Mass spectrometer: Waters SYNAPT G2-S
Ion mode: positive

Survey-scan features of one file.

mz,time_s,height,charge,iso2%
298.187,771,8.2e2,-,-
239.114,771,7.7e2,-,-
296.295,771,7.4e2,-,-
181.997,771,6.4e2,-,-
269.266,771,5.6e2,-,-
109.102,771,3.5e2,-,-
158.951,776,1.3e3,-,-
375.097,776,1.2e3,-,-
323.195,776,8.9e2,-,-
407.334,776,6.6e2,-,-
342.016,776,6.4e2,-,-
340.192,776,5.0e2,-,-
837.245,776,4.9e2,-,-
285.334,776,3.6e2,-,-
343.295,779,8.8e2,-,-
252.193,779,4.8e2,-,-
260.963,779,3.5e2,-,-
139.051,783,9.8e2,-,-
210.157,783,9.6e2,-,-
173.129,783,5.1e2,-,-
253.143,783,4.9e2,-,-
331.191,783,4.2e2,-,-
262.179,783,3.7e2,-,-
365.048,788,3.9e2,-,-
371.063,788,3.9e2,-,-
153.860,788,2.9e2,-,-
521.092,788,2.4e2,-,-
445.263,791,6.1e2,-,-
376.996,791,6.1e2,-,-
429.242,791,5.8e2,-,-
837.220,791,5.0e2,-,-
710.201,791,4.9e2,-,-
432.278,791,4.7e2,-,-
212.164,791,3.8e2,-,-
164.091,791,3.8e2,-,-
122.082,791,3.1e2,-,-
252.170,796,8.9e2,-,-
127.073,796,7.6e2,-,-
171.977,796,6.0e2,-,-
799.246,796,5.3e2,-,-
